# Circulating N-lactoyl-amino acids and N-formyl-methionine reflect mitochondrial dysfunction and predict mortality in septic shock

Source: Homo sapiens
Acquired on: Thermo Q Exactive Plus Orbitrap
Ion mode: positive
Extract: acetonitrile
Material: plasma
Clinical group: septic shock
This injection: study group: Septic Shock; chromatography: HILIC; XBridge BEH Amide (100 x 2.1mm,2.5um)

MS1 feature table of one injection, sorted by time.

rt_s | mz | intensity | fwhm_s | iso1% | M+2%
257 | 187.058 | 1.2e5 | 8 | - | -
257 | 643.387 | 1.2e5 | 7 | 112 | -
257 | 705.431 | 1.1e5 | 6 | - | -
257 | 227.089 | 1.1e5 | 6 | - | -
257 | 132.119 | 1.1e5 | 7 | - | -
257 | 478.963 | 1.1e5 | 5 | - | -
257 | 511.309 | 1.0e5 | 8 | 59 | -
257 | 539.179 | 1.0e5 | 10 | - | -
257 | 192.102 | 9.8e4 | 6 | - | -
257 | 467.283 | 8.8e4 | 6 | - | -
257 | 464.287 | 8.7e4 | 7 | 57 | -
257 | 665.400 | 8.2e4 | 7 | 118 | -
257 | 449.612 | 8.0e4 | 6 | 79 | -
257 | 137.082 | 7.1e4 | 7 | - | -
257 | 575.140 | 7.0e4 | 8 | - | -
257 | 243.084 | 6.5e4 | 5 | - | -
257 | 93.065 | 6.5e4 | 15 | - | -
257 | 355.263 | 6.3e4 | 7 | - | -
257 | 687.414 | 6.0e4 | 5 | - | -
257 | 420.260 | 5.5e4 | 6 | - | -
257 | 674.374 | 4.8e4 | 11 | - | -
257 | 836.739 | 4.5e4 | 6 | - | -
257 | 132.934 | 4.4e4 | 5 | - | -
258 | 94.065 | 7.6e5 | 10 | - | -
258 | 283.033 | 3.9e5 | 8 | - | -
258 | 177.069 | 1.9e5 | 8 | - | -
258 | 190.155 | 1.0e5 | 6 | - | -
258 | 371.032 | 6.0e4 | 7 | - | -
258 | 493.638 | 5.6e4 | 5 | - | -
258 | 184.133 | 5.5e4 | 6 | - | -
259 | 275.110 | 5.3e5 | 6 | - | -
259 | 245.077 | 3.4e5 | 6 | - | -
259 | 289.040 | 2.8e5 | 7 | - | -
259 | 209.056 | 8.6e4 | 6 | - | -
259 | 769.832 | 7.2e4 | 7 | - | -
259 | 878.945 | 6.2e4 | 6 | - | -
259 | 618.385 | 4.7e4 | 7 | - | -
261 | 191.114 | 7.6e5 | 7 | 7 | -
261 | 594.234 | 7.5e5 | 8 | 28 | 6
261 | 276.181 | 7.0e5 | 6 | 13 | -
261 | 142.086 | 5.2e5 | 7 | 6 | 21
261 | 111.053 | 3.8e5 | 7 | - | -
261 | 160.043 | 2.6e5 | 7 | - | -
261 | 574.136 | 2.5e5 | 10 | - | -
261 | 364.098 | 2.1e5 | 5 | - | -
261 | 263.139 | 1.5e5 | 5 | - | -
261 | 764.877 | 1.2e5 | 7 | - | -
261 | 473.064 | 1.0e5 | 5 | - | -
261 | 491.209 | 1.0e5 | 6 | - | -
261 | 89.071 | 8.7e4 | 23 | - | -
261 | 487.284 | 7.6e4 | 10 | - | -
261 | 215.064 | 6.5e4 | 6 | - | -
261 | 162.021 | 4.9e4 | 6 | - | -
261 | 134.058 | 4.8e4 | 7 | - | -
261 | 97.076 | 4.7e4 | 28 | - | -
261 | 495.045 | 4.6e4 | 5 | - | -
261 | 392.228 | 4.1e4 | 7 | - | -
262 | 580.144 | 5.9e5 | 12 | - | -
262 | 314.123 | 3.8e5 | 5 | - | -
262 | 171.017 | 3.0e5 | 7 | - | -
262 | 302.196 | 2.5e5 | 6 | 18 | -
262 | 514.173 | 1.4e5 | 8 | - | -
262 | 116.034 | 1.1e5 | 7 | - | -
262 | 258.071 | 1.1e5 | 11 | - | -
262 | 436.254 | 1.1e5 | 8 | - | -
262 | 414.210 | 7.6e4 | 7 | - | -
262 | 286.107 | 7.0e4 | 5 | - | -
262 | 177.025 | 6.5e4 | 7 | - | -
262 | 458.236 | 6.3e4 | 6 | - | -
262 | 381.106 | 5.8e4 | 6 | - | -
262 | 397.079 | 5.4e4 | 6 | - | -
262 | 492.191 | 4.7e4 | 10 | - | -
262 | 546.254 | 4.5e4 | 9 | - | -
262 | 138.091 | 4.4e4 | 20 | - | -
263 | 231.084 | 1.0e6 | 5 | - | -
263 | 226.128 | 4.4e5 | 5 | - | -
263 | 632.400 | 2.6e5 | 7 | 33 | -
263 | 163.096 | 2.5e5 | 4 | - | -
263 | 637.355 | 2.1e5 | 7 | 37 | -
263 | 615.374 | 1.9e5 | 7 | 36 | -
263 | 403.320 | 1.5e5 | 7 | - | -
263 | 344.158 | 1.4e5 | 6 | - | -
263 | 385.310 | 1.3e5 | 7 | - | -
263 | 203.116 | 1.2e5 | 10 | - | -
263 | 304.162 | 1.1e5 | 8 | - | -
263 | 176.038 | 1.1e5 | 4 | - | -
263 | 191.091 | 1.1e5 | 4 | - | -
263 | 254.160 | 9.9e4 | 4 | - | -
263 | 597.363 | 8.5e4 | 7 | - | -
263 | 413.017 | 7.5e4 | 7 | - | -
263 | 193.064 | 6.9e4 | 4 | - | -
263 | 247.106 | 6.4e4 | 5 | - | -
263 | 215.046 | 5.8e4 | 5 | - | -
263 | 103.039 | 5.6e4 | 5 | - | -
263 | 87.045 | 5.2e4 | 16 | - | -
263 | 159.113 | 4.8e4 | 12 | - | -
263 | 71.060 | 4.3e4 | 11 | - | -
263 | 135.044 | 4.1e4 | 7 | - | -
264 | 160.097 | 9.2e5 | 6 | - | -
264 | 268.090 | 8.2e5 | 6 | 9 | -
264 | 182.079 | 3.6e5 | 6 | - | -
264 | 673.946 | 2.4e5 | 7 | - | -
264 | 284.064 | 2.0e5 | 7 | - | -
264 | 224.101 | 1.3e5 | 10 | - | -
264 | 164.071 | 1.2e5 | 12 | - | -
264 | 228.994 | 1.2e5 | 9 | - | -
264 | 659.337 | 1.0e5 | 7 | - | -
264 | 159.149 | 1.0e5 | 12 | - | -
264 | 651.964 | 1.0e5 | 7 | - | -
264 | 746.468 | 9.6e4 | 7 | - | -
264 | 140.037 | 9.5e4 | 5 | - | -
264 | 543.280 | 8.0e4 | 8 | - | -
264 | 279.134 | 8.0e4 | 7 | - | -
264 | 340.196 | 7.6e4 | 5 | - | -
264 | 321.181 | 7.4e4 | 5 | - | -
264 | 234.087 | 6.8e4 | 11 | - | -
264 | 353.170 | 6.7e4 | 7 | - | -
264 | 158.129 | 6.1e4 | 7 | - | -
264 | 240.084 | 5.6e4 | 7 | - | -
264 | 274.165 | 5.3e4 | 14 | - | -
264 | 689.920 | 5.1e4 | 6 | - | -
264 | 382.071 | 4.7e4 | 6 | - | -
265 | 88.076 | 4.8e5 | 66 | - | -
265 | 221.092 | 2.9e5 | 7 | - | -
265 | 319.165 | 2.2e5 | 6 | - | -
265 | 86.099 | 1.6e5 | 7 | - | -
265 | 72.081 | 1.4e5 | 17 | - | -
265 | 132.094 | 1.1e5 | 5 | - | -
265 | 348.238 | 1.0e5 | 6 | - | -
265 | 769.365 | 9.3e4 | 7 | - | -
265 | 243.074 | 8.8e4 | 7 | - | -
265 | 237.087 | 8.2e4 | 7 | - | -
265 | 86.101 | 8.1e4 | 6 | - | -
265 | 288.101 | 8.1e4 | 5 | - | -
265 | 322.176 | 7.5e4 | 5 | - | -
265 | 675.323 | 7.5e4 | 7 | - | -
265 | 220.108 | 6.9e4 | 13 | - | -
265 | 783.058 | 5.5e4 | 5 | - | -
265 | 673.307 | 4.4e4 | 12 | - | -
267 | 221.045 | 8.1e5 | 7 | 8 | 7
267 | 176.066 | 6.3e5 | 7 | - | -
267 | 337.175 | 5.7e5 | 11 | 19 | -
267 | 199.063 | 5.5e5 | 6 | - | -
267 | 133.099 | 2.0e5 | 6 | - | -
267 | 86.099 | 2.0e5 | 6 | - | -
267 | 86.094 | 1.9e5 | 7 | - | -
267 | 275.124 | 1.2e5 | 6 | - | -
267 | 152.069 | 1.2e5 | 10 | - | -
267 | 132.091 | 1.2e5 | 6 | - | -
267 | 219.134 | 1.1e5 | 6 | - | -
267 | 158.081 | 1.1e5 | 6 | - | -
267 | 197.078 | 1.1e5 | 5 | - | -
267 | 297.106 | 1.1e5 | 7 | - | -
267 | 237.019 | 1.0e5 | 5 | - | -
267 | 234.024 | 9.9e4 | 7 | - | -
267 | 127.050 | 8.2e4 | 7 | - | -
267 | 465.136 | 6.6e4 | 6 | - | -
267 | 205.155 | 5.9e4 | 6 | - | -
267 | 116.082 | 4.8e4 | 50 | - | -
267 | 216.058 | 4.6e4 | 6 | - | -
267 | 86.123 | 4.5e4 | 5 | - | -
267 | 289.122 | 4.2e4 | 9 | - | -
267 | 115.075 | 4.1e4 | 6 | - | -
268 | 102.091 | 4.2e5 | 10 | - | -
268 | 156.065 | 2.7e5 | 6 | - | -
268 | 165.013 | 2.5e5 | 10 | - | -
268 | 370.085 | 2.2e5 | 6 | - | -
268 | 392.067 | 2.0e5 | 6 | - | -
268 | 172.097 | 1.8e5 | 10 | - | -
268 | 196.058 | 1.6e5 | 5 | - | -
268 | 181.037 | 1.6e5 | 7 | - | -
268 | 353.192 | 1.4e5 | 7 | - | -
268 | 303.145 | 1.2e5 | 5 | - | -
268 | 174.076 | 1.1e5 | 9 | - | -
268 | 174.050 | 8.0e4 | 5 | - | -
268 | 324.080 | 7.2e4 | 6 | - | -
268 | 171.076 | 6.3e4 | 13 | - | -
268 | 329.142 | 6.0e4 | 5 | - | -
268 | 131.083 | 5.4e4 | 5 | - | -
269 | 206.040 | 3.9e5 | 4 | - | -
269 | 129.102 | 3.8e5 | 6 | - | -
269 | 104.071 | 3.2e5 | 32 | - | -
269 | 359.124 | 3.0e5 | 18 | - | -
269 | 143.032 | 2.5e5 | 6 | - | -
269 | 138.055 | 2.4e5 | 11 | - | -
269 | 137.071 | 2.2e5 | 28 | - | -
269 | 182.082 | 1.9e5 | 10 | - | -
269 | 192.123 | 1.8e5 | 6 | - | -
269 | 126.055 | 1.2e5 | 11 | - | -
269 | 120.066 | 1.1e5 | 6 | - | -
269 | 151.084 | 8.3e4 | 5 | - | -
269 | 330.060 | 6.7e4 | 6 | - | -
269 | 289.071 | 6.4e4 | 32 | - | -
269 | 186.112 | 6.4e4 | 5 | - | -
269 | 285.106 | 5.3e4 | 8 | - | -
269 | 96.044 | 5.1e4 | 26 | - | -
269 | 347.095 | 4.7e4 | 10 | - | -
270 | 204.087 | 1.1e6 | 8 | 7 | -
270 | 185.027 | 9.1e5 | 6 | 8 | -
270 | 114.055 | 9.0e5 | 4 | 15 | -
270 | 262.038 | 6.6e5 | 10 | - | -
270 | 222.097 | 4.7e5 | 11 | 8 | 12
270 | 186.076 | 3.8e5 | 8 | - | -
270 | 162.076 | 3.3e5 | 6 | - | -
270 | 184.058 | 2.9e5 | 5 | - | -
270 | 306.002 | 2.6e5 | 8 | - | -
270 | 199.058 | 1.9e5 | 5 | - | -
270 | 465.169 | 1.8e5 | 6 | - | -
270 | 277.176 | 1.7e5 | 5 | - | -
270 | 284.020 | 1.6e5 | 11 | - | -
270 | 104.095 | 1.5e5 | 6 | - | -
270 | 125.006 | 1.2e5 | 6 | - | -
270 | 198.087 | 1.2e5 | 6 | - | -
270 | 415.114 | 8.4e4 | 5 | - | -
270 | 288.087 | 8.1e4 | 10 | - | -
270 | 327.983 | 8.0e4 | 8 | - | -
270 | 263.089 | 7.1e4 | 6 | - | -
270 | 302.038 | 6.0e4 | 7 | - | -
270 | 157.975 | 5.8e4 | 18 | - | -
270 | 334.137 | 5.1e4 | 10 | - | -
270 | 321.078 | 4.2e4 | 7 | - | -
270 | 124.076 | 4.1e4 | 16 | - | -
270 | 277.116 | 4.1e4 | 5 | - | -
271 | 187.058 | 8.3e5 | 5 | - | -
271 | 128.071 | 4.3e5 | 10 | - | -
271 | 85.028 | 2.6e5 | 5 | - | -
271 | 184.037 | 2.5e5 | 5 | - | -
271 | 165.076 | 1.7e5 | 6 | - | -
271 | 182.102 | 1.7e5 | 5 | - | -
271 | 148.114 | 1.7e5 | 13 | - | -
271 | 72.044 | 1.4e5 | 7 | - | -
271 | 150.051 | 1.2e5 | 5 | - | -
271 | 190.045 | 1.2e5 | 4 | - | -
271 | 386.124 | 1.1e5 | 10 | - | -
271 | 120.102 | 8.2e4 | 7 | - | -
271 | 127.087 | 6.6e4 | 12 | - | -
271 | 192.102 | 6.4e4 | 5 | - | -
271 | 279.031 | 6.0e4 | 6 | - | -
271 | 147.117 | 5.8e4 | 8 | - | -
271 | 121.040 | 5.6e4 | 5 | - | -
271 | 457.161 | 5.2e4 | 18 | - | -
271 | 446.135 | 4.4e4 | 16 | - | -
273 | 331.143 | 1.1e6 | 7 | 12 | -
273 | 158.118 | 7.6e5 | 7 | 11 | -
273 | 162.014 | 3.9e5 | 5 | - | -
273 | 144.066 | 2.7e5 | 11 | - | -
273 | 243.139 | 1.9e5 | 6 | - | -
273 | 90.055 | 1.4e5 | 10 | - | -
273 | 220.151 | 1.3e5 | 6 | - | -
273 | 217.118 | 8.0e4 | 6 | - | -
273 | 295.132 | 7.2e4 | 5 | - | -
273 | 371.148 | 6.1e4 | 6 | - | -
273 | 183.077 | 4.8e4 | 19 | - | -
274 | 200.128 | 5.2e5 | 7 | - | -
274 | 194.022 | 4.7e5 | 10 | - | -
274 | 102.055 | 4.7e5 | 12 | - | -
274 | 148.043 | 2.4e5 | 6 | - | -
274 | 87.026 | 1.5e5 | 10 | - | -
274 | 685.231 | 1.4e5 | 8 | - | -
274 | 188.049 | 1.4e5 | 12 | - | -
274 | 189.123 | 1.3e5 | 10 | - | -
274 | 222.155 | 9.7e4 | 6 | - | -
274 | 102.037 | 9.6e4 | 6 | - | -
274 | 151.055 | 7.0e4 | 6 | - | -
274 | 134.031 | 6.9e4 | 5 | - | -
274 | 159.065 | 5.9e4 | 7 | - | -
274 | 175.071 | 5.5e4 | 7 | - | -
274 | 283.140 | 4.8e4 | 6 | - | -
274 | 365.055 | 4.3e4 | 5 | - | -
275 | 246.095 | 1.1e6 | 6 | - | -
275 | 163.053 | 6.6e5 | 5 | - | -
275 | 224.113 | 2.2e5 | 6 | - | -
275 | 151.058 | 1.9e5 | 6 | - | -
275 | 195.113 | 1.8e5 | 7 | - | -
275 | 262.069 | 1.5e5 | 5 | - | -
275 | 196.985 | 1.4e5 | 5 | - | -
275 | 251.981 | 9.0e4 | 7 | - | -
275 | 228.117 | 8.3e4 | 5 | - | -
275 | 190.009 | 7.9e4 | 5 | - | -
275 | 751.933 | 7.5e4 | 5 | - | -
275 | 433.071 | 6.4e4 | 5 | - | -
275 | 360.128 | 4.1e4 | 16 | - | -
276 | 73.076 | 8.8e4 | 18 | - | -
276 | 234.015 | 4.6e4 | 5 | - | -
276 | 265.116 | 4.1e4 | 17 | - | -
278 | 128.953 | 6.9e5 | 7 | - | -
278 | 177.135 | 2.6e5 | 12 | - | -
278 | 602.126 | 2.4e5 | 8 | - | -
278 | 448.222 | 2.0e5 | 5 | - | -
278 | 347.163 | 1.5e5 | 6 | - | -
278 | 111.044 | 1.3e5 | 10 | - | -
278 | 104.118 | 1.2e5 | 11 | - | -
278 | 563.351 | 1.1e5 | 7 | - | -
278 | 350.118 | 1.0e5 | 7 | - | -
278 | 107.967 | 8.2e4 | 7 | - | -
278 | 638.103 | 8.2e4 | 4 | - | -
279 | 283.163 | 6.4e5 | 5 | - | -
279 | 273.121 | 5.6e5 | 5 | - | -
279 | 260.149 | 3.1e5 | 7 | - | -
279 | 236.162 | 2.8e5 | 5 | - | -
279 | 106.065 | 1.7e5 | 10 | - | -
279 | 627.168 | 1.6e5 | 11 | - | -
279 | 474.180 | 1.4e5 | 8 | - | -
279 | 194.045 | 1.4e5 | 5 | - | -
279 | 144.927 | 1.3e5 | 5 | - | -
279 | 190.155 | 1.2e5 | 5 | - | -
279 | 935.317 | 1.2e5 | 7 | - | -
279 | 158.040 | 1.1e5 | 5 | - | -
279 | 216.027 | 1.1e5 | 5 | - | -
279 | 502.191 | 8.8e4 | 6 | - | -
279 | 591.136 | 8.4e4 | 5 | - | -
279 | 100.039 | 6.9e4 | 16 | - | -
279 | 178.035 | 4.9e4 | 22 | - | -
280 | 317.207 | 5.3e5 | 5 | - | -
280 | 247.201 | 4.5e5 | 6 | - | -
280 | 281.198 | 3.1e5 | 6 | - | -
280 | 117.390 | 2.4e5 | 6 | - | -
280 | 118.789 | 2.4e5 | 5 | - | -
280 | 492.191 | 1.4e5 | 11 | - | -
280 | 317.056 | 1.4e5 | 10 | - | -
280 | 328.139 | 8.9e4 | 11 | - | -
280 | 212.092 | 8.4e4 | 7 | - | -
280 | 334.159 | 7.3e4 | 7 | - | -
280 | 514.173 | 6.0e4 | 7 | - | -
280 | 187.126 | 5.2e4 | 29 | - | -
280 | 206.067 | 4.9e4 | 14 | - | -
281 | 118.080 | 9.2e5 | 8 | - | -
281 | 118.094 | 5.5e5 | 7 | - | -
281 | 574.137 | 4.1e5 | 12 | 24 | 16
281 | 201.984 | 3.5e5 | 5 | - | -
281 | 570.126 | 1.6e5 | 4 | - | -
281 | 189.069 | 1.2e5 | 10 | - | -
281 | 377.145 | 7.8e4 | 7 | - | -
281 | 392.287 | 6.2e4 | 38 | - | -
281 | 279.159 | 5.9e4 | 42 | - | -
282 | 202.155 | 4.0e5 | 6 | - | -
282 | 129.102 | 2.4e5 | 4 | - | -
282 | 970.938 | 2.0e5 | 5 | - | -
282 | 104.094 | 8.8e4 | 18 | - | -
282 | 540.176 | 5.7e4 | 5 | - | -
284 | 178.086 | 7.2e5 | 6 | - | -
284 | 548.144 | 5.2e5 | 6 | 35 | -
284 | 88.076 | 4.3e5 | 47 | - | -
284 | 98.096 | 1.5e5 | 6 | - | -
284 | 767.348 | 9.7e4 | 8 | - | -
284 | 126.055 | 7.7e4 | 12 | - | -
284 | 219.134 | 7.2e4 | 8 | - | -
284 | 408.179 | 5.5e4 | 11 | - | -
284 | 112.051 | 5.5e4 | 7 | - | -
285 | 134.117 | 9.4e5 | 4 | 10 | -
285 | 175.108 | 7.7e5 | 8 | 7 | -
285 | 803.876 | 4.9e5 | 6 | 24 | -
285 | 105.104 | 4.6e5 | 18 | - | -
285 | 91.430 | 3.5e5 | 5 | - | -
285 | 609.327 | 8.3e4 | 6 | - | -
285 | 729.218 | 6.3e4 | 6 | - | -
285 | 327.008 | 5.5e4 | 38 | - | -
285 | 201.131 | 5.4e4 | 6 | - | -
286 | 258.108 | 4.4e5 | 6 | - | -
286 | 126.066 | 3.7e5 | 8 | - | -
286 | 94.065 | 1.9e5 | 7 | - | -
286 | 107.049 | 1.9e5 | 4 | - | -
286 | 251.196 | 1.3e5 | 5 | - | -
286 | 201.160 | 9.7e4 | 7 | - | -
287 | 95.049 | 7.5e5 | 7 | - | -
287 | 118.065 | 3.8e5 | 8 | - | -
287 | 183.078 | 3.2e5 | 7 | - | -
287 | 121.065 | 2.7e5 | 7 | - | -
287 | 286.129 | 1.9e5 | 6 | - | -
287 | 137.060 | 1.4e5 | 7 | - | -
287 | 172.083 | 1.4e5 | 7 | - | -
287 | 103.054 | 1.4e5 | 6 | - | -
287 | 438.234 | 1.3e5 | 7 | - | -
287 | 109.065 | 6.4e4 | 7 | - | -
287 | 104.689 | 5.9e4 | 18 | - | -
287 | 103.530 | 5.7e4 | 22 | - | -
287 | 103.050 | 5.4e4 | 15 | - | -
288 | 168.063 | 4.6e5 | 5 | - | -
288 | 219.097 | 3.3e5 | 6 | - | -
288 | 246.108 | 3.1e5 | 6 | - | -
288 | 204.063 | 2.9e5 | 5 | - | -
288 | 246.095 | 2.6e5 | 6 | - | -
288 | 344.158 | 1.9e5 | 6 | - | -
288 | 226.045 | 1.5e5 | 6 | - | -
288 | 216.027 | 1.3e5 | 5 | - | -
288 | 93.761 | 1.2e5 | 10 | - | -
288 | 164.070 | 1.2e5 | 8 | - | -
288 | 224.113 | 1.2e5 | 6 | - | -
288 | 110.071 | 8.7e4 | 13 | - | -
288 | 194.102 | 8.3e4 | 10 | - | -
288 | 331.227 | 7.6e4 | 7 | - | -
288 | 217.093 | 7.5e4 | 6 | - | -
288 | 560.306 | 6.5e4 | 6 | - | -
288 | 643.333 | 5.9e4 | 11 | - | -
288 | 457.161 | 5.7e4 | 12 | - | -
288 | 195.121 | 5.5e4 | 14 | - | -
288 | 148.039 | 4.5e4 | 7 | - | -
289 | 319.107 | 4.4e5 | 15 | 11 | -
289 | 490.174 | 3.9e5 | 6 | 27 | -
289 | 103.087 | 2.6e5 | 7 | - | -
